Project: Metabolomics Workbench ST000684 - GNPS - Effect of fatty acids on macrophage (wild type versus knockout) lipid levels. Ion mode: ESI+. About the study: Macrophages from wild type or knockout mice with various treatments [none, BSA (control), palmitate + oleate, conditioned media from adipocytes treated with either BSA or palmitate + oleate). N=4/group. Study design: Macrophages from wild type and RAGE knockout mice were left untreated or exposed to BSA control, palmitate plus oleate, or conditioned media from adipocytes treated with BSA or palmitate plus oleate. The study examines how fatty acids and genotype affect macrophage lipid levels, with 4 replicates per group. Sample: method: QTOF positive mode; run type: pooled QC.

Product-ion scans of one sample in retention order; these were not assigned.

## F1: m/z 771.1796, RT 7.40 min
#1 712.537:100.0
#2 711.534:22.8
#3 566.559:20.5
#4 588.551:8.7
#5 184.073:7.5
#6 669.243:6.9
#7 713.497:6.4
#8 587.539:4.5
#9 630.614:3.9
#10 565.548:3.6

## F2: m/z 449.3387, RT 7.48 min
#1 449.337:100.0
#2 59.062:53.2
#3 419.310:16.4
#4 419.814:9.5
#5 410.303:2.4
#6 410.805:2.0
#7 162.944:1.7
#8 262.254:1.5
#9 222.022:0.7
#10 420.327:0.5

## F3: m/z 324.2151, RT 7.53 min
#1 324.210:100.0
#2 279.158:36.2
#3 149.022:24.2
#4 205.084:16.5
#5 86.098:6.8
#6 181.070:5.0
#7 197.102:3.9
#8 88.116:3.5
#9 289.168:3.1
#10 205.101:2.6
#11 289.203:2.4
#12 223.106:2.1
#13 101.057:1.9
#14 240.138:1.4
#15 237.157:1.4
#16 137.092:1.1

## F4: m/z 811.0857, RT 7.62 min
#1 752.581:100.0
#2 751.580:77.2
#3 627.586:50.6
#4 628.593:35.1
#5 787.672:27.7
#6 184.072:25.8
#7 750.584:12.9
#8 626.580:10.8
#9 776.594:6.9
#10 626.607:3.4
#11 652.600:3.1
#12 606.618:1.8
#13 605.616:1.7
#14 652.645:1.4
#15 809.055:1.3
#16 782.134:1.3
#17 586.605:1.3
#18 750.529:1.2

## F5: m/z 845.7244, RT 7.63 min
#1 787.669:100.0
#2 184.072:19.6
#3 845.718:18.8
#4 769.658:1.1

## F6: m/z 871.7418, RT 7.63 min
#1 813.684:100.0
#2 871.737:17.3
#3 184.072:15.6
#4 814.688:2.7
#5 813.586:1.2

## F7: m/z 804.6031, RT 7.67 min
#1 804.594:100.0
#2 385.273:17.4
#3 420.323:10.1
#4 663.569:5.9
#5 184.073:3.6
#6 642.629:2.8
#7 413.267:2.7
#8 414.271:2.4
#9 508.285:1.5
#10 745.477:1.2
#11 624.613:1.1
#12 786.594:0.8
#13 621.477:0.8
#14 787.667:0.8
#15 641.633:0.8
#16 335.328:0.6
#17 761.547:0.6

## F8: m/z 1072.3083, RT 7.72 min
#1 1072.308:100.0
#2 355.068:15.5
#3 371.101:13.1
#4 1037.273:10.1
#5 445.121:9.4
#6 429.091:9.1
#7 503.110:4.6
#8 281.051:4.1
#9 341.019:3.6
#10 519.135:1.7
#11 577.126:1.7
#12 267.000:1.5
#13 297.085:1.1
#14 665.458:1.0
#15 1021.214:1.0
#16 221.083:1.0
#17 223.065:0.9
#18 664.445:0.9

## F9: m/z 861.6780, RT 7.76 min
#1 861.688:100.0
#2 802.606:18.6
#3 803.695:11.5
#4 678.620:10.6
#5 184.072:1.6
#6 836.679:1.4
#7 802.678:1.3
#8 811.682:1.1
#9 835.678:0.9
#10 824.669:0.8
#11 823.689:0.7
#12 831.671:0.5

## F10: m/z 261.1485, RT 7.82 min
#1 98.976:100.0
#2 158.999:53.8
#3 159.031:31.9
#4 226.179:27.2
#5 160.032:22.9
#6 141.000:21.9
#7 160.011:15.6
#8 159.997:13.7
#9 139.998:12.8
#10 99.979:10.8
#11 141.012:10.3
#12 226.153:9.8
#13 243.101:6.8
#14 226.139:6.5
#15 140.008:5.1
#16 82.993:4.0
#17 54.990:3.2
#18 201.057:3.1

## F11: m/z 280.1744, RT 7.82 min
#1 149.023:100.0
#2 150.026:99.2
#3 206.089:17.4
#4 205.085:6.6
#5 121.028:5.0
#6 122.031:4.0
#7 93.034:1.4

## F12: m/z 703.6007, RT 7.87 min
#1 184.072:100.0
#2 369.351:98.8
#3 685.557:57.5
#4 429.371:26.9
#5 59.062:25.8
#6 335.229:16.9
#7 161.130:11.0
#8 429.399:10.1
#9 425.304:8.9
#10 685.527:8.5
#11 175.149:7.9
#12 445.351:6.9
#13 408.317:6.6
#14 685.582:5.7
#15 643.447:5.5
#16 151.146:5.3
#17 201.159:4.6

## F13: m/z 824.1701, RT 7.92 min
#1 765.597:100.0
#2 641.605:42.4
#3 764.595:29.1
#4 640.598:23.5

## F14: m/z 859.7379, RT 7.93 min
#1 801.682:100.0
#2 184.072:22.4
#3 800.613:4.6
#4 824.644:2.2
#5 799.632:1.8
#6 616.565:1.6
#7 799.602:1.5
#8 799.480:1.4
#9 798.504:1.2
#10 776.531:1.2
#11 772.568:1.2
#12 219.175:1.1

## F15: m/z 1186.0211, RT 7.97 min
#1 617.512:100.0
#2 1186.017:49.0
#3 591.497:40.8
#4 616.570:2.6
#5 618.515:1.3

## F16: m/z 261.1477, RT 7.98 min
#1 98.977:100.0
#2 99.978:52.6
#3 158.997:44.1
#4 159.031:35.2
#5 141.006:30.2
#6 140.003:24.4
#7 160.000:23.8
#8 201.067:18.0
#9 160.038:16.1
#10 156.078:15.9
#11 201.033:13.5
#12 244.132:9.9
#13 244.153:5.0
#14 54.992:2.4

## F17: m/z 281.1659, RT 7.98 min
#1 151.027:100.0
#2 150.025:64.3
#3 149.022:53.5
#4 281.165:23.2
#5 207.092:14.8
#6 206.087:7.3
#7 205.084:4.1
#8 123.033:3.9
#9 121.030:3.8
#10 122.033:3.3
#11 198.167:1.7
#12 93.035:1.3
#13 239.150:1.2
#14 65.039:1.1

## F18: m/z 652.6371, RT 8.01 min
#1 652.630:100.0
#2 355.286:64.1
#3 379.283:36.0
#4 575.502:24.2
#5 435.343:20.6
#6 547.466:12.7
#7 59.063:12.3
#8 519.441:10.3
#9 407.315:9.7
#10 617.557:9.5
#11 634.614:8.4
#12 263.235:8.2
#13 463.374:6.2
#14 381.302:5.7
#15 491.415:5.3
#16 576.569:5.2
#17 617.531:4.1
#18 617.605:3.6

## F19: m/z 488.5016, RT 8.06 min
#1 488.501:100.0
#2 428.330:43.4
#3 107.071:35.5
#4 289.280:22.4
#5 471.479:18.7
#6 427.823:13.4
#7 89.059:7.5
#8 419.328:6.6
#9 428.832:6.0
#10 471.455:4.7
#11 264.268:4.7
#12 162.951:4.6
#13 313.275:2.5
#14 303.294:2.5
#15 162.939:1.8
#16 430.374:1.5
#17 71.085:0.6

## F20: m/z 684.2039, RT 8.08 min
#1 684.203:100.0
#2 429.089:28.4
#3 341.019:17.5
#4 355.070:11.5
#5 221.083:4.7
#6 281.051:3.2
#7 207.032:2.6
#8 400.987:2.2
#9 266.998:1.9
#10 147.064:1.5
#11 295.103:1.1
#12 489.051:1.1
#13 475.004:0.9
#14 651.154:0.7
#15 324.985:0.7
#16 223.065:0.7
#17 445.115:0.7

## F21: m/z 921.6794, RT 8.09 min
#1 643.524:100.0
#2 921.689:52.4
#3 839.685:16.5
#4 301.141:8.0
#5 838.686:3.5
#6 780.633:3.4
#7 837.700:3.1
#8 859.652:3.0
#9 859.687:2.4
#10 642.574:2.4
#11 839.732:2.0
#12 644.509:1.8
#13 837.671:1.3
#14 578.519:1.1
#15 656.629:1.1
#16 779.609:1.1

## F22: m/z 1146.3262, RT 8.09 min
#1 1146.327:100.0
#2 371.101:11.2
#3 835.676:10.6
#4 836.178:10.6
#5 355.067:10.4
#6 429.087:7.3
#7 1111.305:6.6
#8 835.170:6.2
#9 445.117:5.5
#10 1111.271:3.4
#11 341.022:3.4
#12 836.678:2.7
#13 281.049:2.5
#14 1095.273:2.4
#15 503.117:2.1
#16 519.136:1.8
#17 834.668:1.7
#18 415.038:1.4

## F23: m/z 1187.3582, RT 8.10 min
#1 1187.349:100.0
#2 837.691:23.0
#3 838.679:12.9
#4 877.199:9.4
#5 913.661:8.6
#6 916.630:7.7
#7 876.204:7.5
#8 877.161:7.5
#9 566.572:6.0
#10 876.708:5.6
#11 839.702:5.5
#12 59.062:4.4
#13 846.135:3.7
#14 837.660:1.8

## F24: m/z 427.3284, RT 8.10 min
#1 427.327:100.0
#2 418.319:28.6
#3 162.945:12.7
#4 264.268:11.8
#5 418.821:10.0
#6 222.022:9.5
#7 383.180:8.5
#8 185.118:5.6
#9 406.353:5.3
#10 184.074:3.3
#11 118.920:3.3
#12 308.211:2.7
#13 286.682:2.6
#14 406.320:2.3
#15 376.399:2.2
#16 86.098:2.1
#17 308.720:2.0
#18 265.271:1.8

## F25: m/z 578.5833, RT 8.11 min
#1 578.586:100.0
#2 301.141:79.7
#3 560.584:24.9
#4 266.285:18.2
#5 312.319:4.9
#6 95.085:2.9
#7 560.552:2.8
#8 284.287:2.7
#9 312.360:1.6
#10 300.183:1.5
#11 284.306:1.5
#12 561.283:1.4
#13 314.273:1.0

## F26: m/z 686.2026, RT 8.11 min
#1 686.202:100.0
#2 391.283:14.2
#3 431.088:12.1
#4 341.016:5.9
#5 279.158:5.9
#6 429.084:5.5
#7 343.010:4.6
#8 357.069:4.1
#9 355.069:3.9
#10 149.023:3.8
#11 430.085:3.2
#12 221.084:3.0
#13 342.017:2.5
#14 356.068:2.1
#15 167.030:1.7
#16 207.032:1.6
#17 205.086:1.5
#18 281.052:1.4

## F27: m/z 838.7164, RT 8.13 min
#1 779.612:100.0
#2 655.619:49.0
#3 778.610:11.6
#4 654.615:9.9

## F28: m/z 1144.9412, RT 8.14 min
#1 834.671:100.0
#2 835.175:86.3
#3 900.692:12.8
#4 901.684:6.0
#5 977.629:4.7
#6 901.653:4.5
#7 835.665:4.4
#8 834.722:3.9
#9 614.612:3.7
#10 900.669:3.0
#11 835.677:2.9
#12 834.614:2.9
#13 805.154:2.9
#14 977.700:2.1

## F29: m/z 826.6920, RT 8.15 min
#1 815.699:100.0
#2 184.073:28.5
#3 816.706:26.7
#4 778.612:24.0
#5 654.622:10.1
#6 779.619:8.0
#7 809.638:4.4
#8 655.620:3.7
#9 797.667:2.9
#10 632.641:2.6
#11 817.693:2.4
#12 797.152:2.4
#13 548.507:2.2
#14 527.374:2.2
#15 643.605:1.4
#16 642.606:1.4
#17 767.579:1.3
#18 685.622:1.1

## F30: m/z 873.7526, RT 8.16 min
#1 815.704:100.0
#2 873.745:28.0
#3 184.073:14.1
#4 815.600:1.4
#5 797.695:1.1
